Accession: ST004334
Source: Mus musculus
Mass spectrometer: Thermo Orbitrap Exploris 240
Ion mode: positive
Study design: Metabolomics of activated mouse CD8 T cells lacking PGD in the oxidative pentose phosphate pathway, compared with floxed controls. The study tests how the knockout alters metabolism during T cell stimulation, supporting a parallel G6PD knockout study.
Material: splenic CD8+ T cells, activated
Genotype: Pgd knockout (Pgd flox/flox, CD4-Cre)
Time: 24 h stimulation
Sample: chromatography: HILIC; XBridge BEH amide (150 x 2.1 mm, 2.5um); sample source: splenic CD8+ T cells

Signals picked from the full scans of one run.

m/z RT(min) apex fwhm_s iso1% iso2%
122.096 1.14 2.1e6 22 - -
235.913 1.24 1.7e6 13 - -
146.980 1.24 9.7e5 41 - -
239.149 1.26 4.1e6 13 - -
122.096 1.31 2.0e6 6 - -
144.982 1.36 2.1e6 6 - -
235.913 1.39 1.6e6 48 - -
144.982 1.46 2.1e6 15 - -
164.143 1.46 1.3e6 8 - -
151.096 1.46 1.0e6 25 - -
122.096 1.52 2.1e6 11 - -
164.143 1.64 1.2e6 14 - -
157.133 1.67 2.0e6 25 - -
144.982 1.77 2.1e6 10 - -
195.123 1.85 6.4e6 48 - -
146.980 1.85 9.5e5 21 - -
150.128 1.87 1.3e6 17 - -
532.355 1.89 1.4e7 10 34 6
239.149 1.89 4.2e6 48 - -
122.096 1.89 2.4e6 8 - -
164.143 1.89 1.5e6 21 - -
151.096 1.89 1.2e6 17 - -
178.159 1.89 1.1e6 19 - -
504.323 1.91 2.4e7 9 32 6
545.350 1.91 3.7e6 10 34 6
586.402 1.91 1.8e6 9 37 8
559.215 1.92 7.9e5 5 36 6
157.133 1.94 2.1e6 15 7 -
139.123 1.94 1.4e6 15 7 -
144.982 2.00 1.9e6 9 - -
355.063 2.09 1.5e6 6 20 3
122.096 2.11 2.0e6 6 - -
139.123 2.18 1.1e6 6 - -
372.293 2.20 8.7e6 7 25 4
484.190 2.20 1.8e6 7 26 3
529.248 2.20 1.5e6 5 29 3
195.123 2.22 6.1e6 44 - -
358.278 2.22 1.1e6 5 18 3
132.102 2.22 7.7e5 15 - -
344.261 2.23 1.5e7 5 22 4
